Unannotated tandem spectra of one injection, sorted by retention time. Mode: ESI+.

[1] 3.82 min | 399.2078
107.0589, 33; 115.9311, 34; 117.0453, 63; 121.0761, 32; 130.9806, 30; 131.0619, 29; 145.0818, 44; 147.0934, 30; 149.0722, 27; 159.0960, 31
171.0988, 52; 173.1155, 32; 183.0988, 27; 197.1178, 47; 251.1567, 27; 319.1585, 36; 320.1587, 27; 321.1737, 175; 337.1603, 45; 339.1836, 226
340.1888, 44; 341.1961, 55; 379.1826, 56; 381.1980, 770; 382.1989, 141; 383.2083, 31; 397.1924, 129; 399.2079, 1000

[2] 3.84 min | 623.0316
269.9243, 38; 289.9317, 60; 290.9171, 38; 331.9445, 123; 351.9527, 75; 353.9479, 38; 393.9646, 203; 395.9601, 40; 413.9706, 125; 415.9676, 117
455.9822, 181; 457.9786, 58; 475.9904, 211; 477.9856, 371; 478.9823, 37; 540.0035, 947; 541.0071, 91; 558.0157, 300; 559.0204, 37; 623.0315, 1000

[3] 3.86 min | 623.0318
125.9682, 37; 269.9249, 36; 289.9319, 60; 290.9176, 36; 331.9455, 90; 351.9523, 68; 353.9476, 39; 373.9557, 42; 393.9639, 168; 413.9717, 109
415.9673, 102; 455.9833, 146; 457.9796, 53; 475.9901, 173; 477.9855, 290; 478.9854, 35; 540.0040, 823; 541.0073, 98; 558.0160, 254; 623.0317, 1000

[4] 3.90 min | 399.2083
93.0414, 9; 105.0430, 8; 119.0618, 7; 121.0772, 13; 131.0633, 9; 133.0796, 10; 135.0960, 7; 143.0632, 10; 145.0793, 18; 147.0955, 8
157.0791, 10; 159.0976, 13; 169.0811, 10; 171.0976, 7; 185.1147, 12; 197.1169, 27; 215.1273, 13; 229.1060, 8; 253.1823, 7; 299.1866, 9
321.1731, 115; 322.1774, 20; 339.1846, 79; 340.1882, 12; 341.1952, 7; 381.1971, 224; 382.2013, 47; 399.2079, 1000

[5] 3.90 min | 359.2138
93.0422, 118; 105.0437, 167; 119.0611, 172; 121.0403, 194; 121.0774, 285; 131.0624, 146; 133.0785, 91; 143.0639, 227; 145.0800, 253; 147.0590, 96
155.0652, 335; 156.0714, 107; 157.0803, 201; 159.0604, 97; 159.0966, 164; 169.0815, 222; 171.0975, 135; 173.0771, 78; 182.0907, 187; 183.0980, 129
185.1145, 134; 187.1303, 80; 195.0999, 132; 197.1155, 1000; 198.1196, 138; 215.1273, 258; 281.1775, 112; 299.1903, 108

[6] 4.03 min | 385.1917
105.0459, 72; 133.0784, 87; 135.0572, 88; 145.0766, 68; 149.0360, 112; 149.0726, 66; 163.0904, 56; 175.0935, 63; 177.1111, 51; 188.9046, 66
208.1049, 52; 214.9042, 48; 219.0833, 98; 242.1053, 58; 269.1074, 53; 287.9650, 49; 298.1407, 49; 309.1792, 55; 325.2008, 87; 345.1986, 60
353.1616, 225; 355.1498, 48; 359.2383, 70; 368.1898, 119; 383.1820, 147; 383.2059, 165; 385.1925, 1000

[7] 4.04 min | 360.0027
117.0440, 495; 131.0640, 488; 133.0759, 385; 143.0653, 490; 145.0811, 701; 149.0763, 319; 155.0650, 483; 157.0797, 670; 159.0943, 917; 169.0807, 512
170.0831, 473; 171.0992, 331; 183.0995, 346; 185.1140, 353; 187.1318, 383; 195.1012, 586; 197.1150, 1000; 215.1248, 314; 221.1187, 343; 225.1483, 307
253.1830, 478; 255.1956, 324; 263.1635, 358; 299.1512, 304; 299.1877, 589; 301.1678, 304; 357.1960, 789; 358.1982, 432

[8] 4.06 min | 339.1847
95.0580, 42; 117.0421, 43; 147.0952, 69; 157.0822, 48; 159.1006, 63; 161.1126, 43; 177.0706, 60; 208.9509, 44; 221.1159, 47; 229.1429, 38
249.1560, 41; 337.1642, 59; 339.1830, 1000

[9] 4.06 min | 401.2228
115.9379, 26; 157.0811, 21; 311.1567, 25; 339.1832, 290; 340.1776, 27; 341.1976, 47; 342.1972, 22; 343.2187, 52; 371.2115, 198; 372.2206, 43
398.2340, 1000; 399.2383, 880; 401.2252, 542

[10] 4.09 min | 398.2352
92.0294, 6; 105.0428, 5; 115.9349, 13; 116.9365, 6; 132.0814, 5; 133.9462, 8; 143.0624, 6; 145.0776, 5; 175.0898, 6; 179.0204, 5
181.0393, 6; 183.0967, 10; 199.0487, 6; 205.0751, 5; 210.0918, 5; 321.1791, 5; 337.1695, 7; 339.1841, 205; 340.1898, 44; 357.1896, 7
371.2092, 10; 381.1991, 8; 398.2352, 1000

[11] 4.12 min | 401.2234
109.0381, 29; 115.9343, 39; 131.0620, 45; 145.0787, 26; 165.0012, 28; 211.1310, 25; 262.9106, 23; 281.1417, 29; 289.1021, 30; 309.1441, 25
311.1562, 39; 321.1745, 76; 329.1678, 62; 337.1387, 25; 339.1849, 669; 340.1866, 200; 341.1974, 65; 355.1541, 29; 357.1646, 31; 371.2126, 256
372.2112, 42; 373.1563, 66; 381.1955, 41; 383.2132, 27; 391.1696, 46; 398.2344, 99; 399.2103, 248; 401.2241, 1000

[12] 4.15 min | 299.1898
95.0214, 260; 105.0441, 406; 107.0599, 340; 119.0611, 681; 121.0794, 244; 129.0467, 397; 131.0623, 473; 133.0789, 514; 143.0652, 648; 145.0795, 798
147.0953, 317; 155.0658, 522; 156.0718, 320; 157.0812, 795; 159.0964, 554; 161.0749, 293; 161.1128, 272; 163.0902, 245; 169.0819, 735; 171.0978, 445
173.0771, 281; 173.1146, 247; 183.0975, 492; 185.1167, 499; 197.1152, 526; 223.1341, 262; 253.1824, 1000; 299.1878, 464

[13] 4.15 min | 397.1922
107.0230, 37; 107.0607, 31; 115.9358, 45; 121.0761, 32; 143.0611, 38; 145.0809, 41; 159.0961, 32; 161.0783, 39; 183.0948, 31; 201.1105, 48
202.0914, 38; 214.9047, 37; 321.1759, 54; 337.1632, 117; 339.1837, 1000; 340.1901, 91; 381.1974, 43; 395.1784, 33; 397.1945, 709

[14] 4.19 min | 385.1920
95.0596, 93; 128.0377, 57; 135.0933, 63; 143.0631, 70; 143.0962, 43; 145.0776, 54; 151.0921, 48; 157.0456, 45; 161.0782, 70; 161.1153, 47
164.9265, 41; 178.9189, 43; 188.8998, 43; 188.9454, 41; 189.0721, 54; 214.9071, 46; 239.0442, 47; 258.9901, 40; 277.1627, 40; 311.1504, 39
325.1660, 138; 325.2039, 82; 341.2056, 42; 353.1652, 79; 357.2013, 55; 367.1808, 121; 369.2030, 39; 385.1913, 1000

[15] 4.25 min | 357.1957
91.0269, 309; 97.0001, 150; 98.9494, 313; 107.0627, 241; 130.9798, 631; 131.0627, 196; 133.0797, 141; 148.9912, 233; 156.0155, 679; 157.0806, 227
158.9744, 153; 159.0955, 139; 167.0023, 156; 171.0972, 176; 176.9868, 134; 182.0925, 144; 183.0966, 206; 195.0963, 204; 201.1103, 140; 209.1165, 193
219.0059, 135; 228.0433, 244; 276.1150, 169; 293.0425, 240; 311.0549, 168; 315.1526, 298; 355.1791, 683; 357.1967, 1000

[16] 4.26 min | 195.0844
65.0085, 78; 95.0222, 1000; 98.9598, 53; 105.0190, 64; 107.0220, 137; 121.0036, 964; 122.0098, 94; 123.0582, 69; 135.0222, 222; 138.9853, 52
139.0184, 95; 149.0386, 417; 150.0417, 57; 155.0676, 52; 167.0526, 124

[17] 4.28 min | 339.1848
86.9979, 18; 93.0406, 13; 95.0238, 12; 109.0397, 10; 109.0766, 10; 110.0733, 13; 119.0586, 19; 121.0775, 12; 124.0929, 10; 126.1013, 23
135.0931, 17; 163.1287, 12; 167.1351, 319; 168.1394, 65; 183.0980, 13; 187.1292, 12; 196.0976, 37; 211.1241, 19; 212.0696, 10; 222.1149, 27
223.1261, 12; 243.0641, 10; 251.1959, 13; 253.1598, 103; 265.1129, 10; 337.1637, 24; 337.2173, 18; 339.1837, 1000

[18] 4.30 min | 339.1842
83.0547, 36; 119.0610, 33; 121.0775, 26; 124.0889, 25; 135.0957, 46; 145.0795, 40; 159.0943, 36; 162.8997, 38; 167.1335, 310; 168.1407, 52
196.0988, 24; 197.1160, 47; 210.1166, 30; 222.1190, 29; 223.1249, 37; 228.1325, 25; 243.0395, 29; 253.1567, 36; 261.1088, 24; 332.0168, 52
339.1834, 1000

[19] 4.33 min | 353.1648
93.0420, 79; 105.0445, 141; 107.0607, 95; 119.0607, 118; 121.0753, 49; 129.0473, 50; 131.0625, 61; 133.0440, 40; 133.0802, 41; 135.0515, 41
144.0581, 105; 155.0661, 79; 163.0557, 37; 171.0990, 65; 185.1130, 38; 187.1311, 53; 199.8464, 40; 201.1102, 41; 204.8801, 37; 227.1692, 38
259.1976, 40; 276.9731, 39; 281.0995, 58; 353.1635, 1000

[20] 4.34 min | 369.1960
117.9456, 44; 131.0269, 41; 145.0756, 39; 161.0044, 39; 161.0782, 39; 163.9416, 37; 172.1237, 35; 181.0831, 40; 188.8995, 89; 224.9239, 61
247.9276, 41; 264.9526, 35; 266.9415, 38; 277.9540, 43; 309.9454, 35; 311.9411, 36; 327.1764, 46; 333.9352, 35; 353.9522, 40; 355.1517, 34
367.1939, 60; 369.1957, 1000

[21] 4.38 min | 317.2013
93.0427, 587; 105.0439, 891; 107.0599, 569; 119.0614, 787; 121.0773, 698; 131.0628, 757; 133.0786, 962; 143.0631, 723; 145.0793, 938; 147.0955, 1000
155.0649, 621; 157.0811, 760; 159.0603, 556; 159.0965, 764; 169.0820, 685; 171.0975, 610; 173.0770, 425; 173.1131, 539; 183.0986, 873; 185.1142, 433
197.1150, 751; 199.1314, 542; 201.1102, 481; 211.1321, 493; 215.1273, 745; 227.1286, 780; 253.1817, 409; 299.1905, 381

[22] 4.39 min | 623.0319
290.9174, 44; 331.9444, 83; 351.9518, 67; 393.9643, 173; 413.9711, 109; 415.9672, 106; 455.9839, 158; 457.9798, 48; 475.9903, 176; 477.9864, 285
540.0045, 810; 541.0072, 83; 558.0152, 241; 623.0316, 1000

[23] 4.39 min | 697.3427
185.1142, 24; 197.1163, 21; 271.1932, 21; 281.1795, 31; 297.0958, 23; 299.1895, 63; 323.1898, 34; 325.2030, 23; 339.1857, 147; 340.1907, 41
353.1662, 41; 355.1498, 46; 361.1634, 26; 363.1698, 52; 364.1624, 31; 369.1920, 41; 373.1591, 26; 379.1774, 150; 380.1868, 26; 381.1935, 129
382.1954, 27; 383.1748, 134; 383.2124, 85; 385.1897, 39; 391.1778, 22; 535.2916, 87; 536.2904, 51; 697.3417, 1000

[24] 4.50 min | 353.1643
109.0408, 8; 119.0622, 9; 121.0792, 7; 131.0624, 13; 133.0779, 8; 140.9992, 10; 142.0051, 5; 145.0794, 11; 149.0729, 5; 159.0938, 17
167.0684, 6; 171.0976, 7; 173.1120, 8; 181.0346, 8; 185.0789, 5; 199.0479, 9; 199.1337, 7; 203.0878, 6; 205.0498, 7; 215.1218, 6
223.1356, 5; 239.0832, 7; 247.9195, 8; 289.9380, 6; 307.1049, 7; 309.1388, 6; 329.1724, 7; 353.1632, 1000

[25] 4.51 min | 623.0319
289.9314, 47; 331.9454, 67; 351.9518, 50; 393.9639, 144; 395.9602, 39; 413.9705, 87; 415.9660, 108; 455.9827, 133; 457.9802, 44; 475.9895, 156
477.9858, 284; 540.0043, 752; 541.0057, 89; 558.0152, 237; 623.0317, 1000

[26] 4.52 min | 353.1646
81.0404, 14; 93.0422, 17; 119.0658, 17; 121.0758, 15; 133.0824, 13; 155.0644, 33; 159.0133, 16; 159.0937, 24; 169.0788, 17; 171.0973, 27
173.1103, 18; 184.1000, 15; 203.0889, 16; 205.0827, 14; 206.9122, 13; 214.0803, 14; 227.1303, 12; 247.9211, 13; 307.0976, 13; 329.1813, 13
353.1639, 1000

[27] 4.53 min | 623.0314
289.9319, 57; 291.9279, 35; 331.9446, 99; 351.9518, 52; 353.9480, 37; 393.9645, 159; 413.9712, 86; 415.9672, 122; 455.9830, 155; 457.9790, 50
475.9897, 151; 477.9861, 290; 478.9848, 37; 540.0042, 773; 541.0071, 84; 558.0145, 252; 623.0316, 1000

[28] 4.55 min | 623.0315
269.9240, 38; 289.9316, 53; 290.9167, 40; 331.9445, 87; 351.9527, 86; 353.9472, 41; 393.9647, 185; 395.9613, 36; 413.9725, 116; 415.9673, 110
455.9826, 160; 457.9793, 55; 475.9900, 181; 477.9854, 329; 478.9812, 38; 540.0040, 866; 541.0078, 95; 558.0156, 277; 623.0314, 1000

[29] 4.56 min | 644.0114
147.0939, 97; 157.0826, 71; 159.0990, 60; 171.0961, 68; 199.0929, 80; 309.2041, 68; 311.1388, 61; 313.1686, 70; 323.1924, 87; 325.1295, 107
325.2044, 1000; 326.2116, 267; 327.1451, 61; 327.1878, 130; 327.2208, 502; 328.2245, 230; 329.1263, 95; 329.1569, 92; 329.2030, 73; 331.1846, 55
339.1832, 541; 340.1861, 340; 341.1975, 204; 353.1627, 58; 477.1166, 56; 551.2993, 56; 602.0292, 87; 644.0051, 151

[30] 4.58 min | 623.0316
269.9238, 35; 289.9318, 54; 290.9165, 40; 331.9449, 87; 351.9525, 66; 353.9484, 35; 393.9647, 190; 413.9719, 130; 415.9662, 112; 455.9836, 175
457.9783, 43; 475.9896, 193; 477.9868, 307; 540.0040, 854; 541.0082, 84; 558.0148, 266; 623.0316, 1000

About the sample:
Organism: Sarcophyton glaucum
MS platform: maXis
Study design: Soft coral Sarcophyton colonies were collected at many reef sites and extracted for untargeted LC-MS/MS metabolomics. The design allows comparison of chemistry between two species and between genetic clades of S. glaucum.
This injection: genotype: clade F; material: soft coral tissue, dried; extract: dichloromethane-methanol (1:1); method: C18 reverse phase, ESI positive, maXis; latitude and longitude as deposited: 7.18 N, 134.36 E
Dataset: Sarcophyton coral samples from Palau
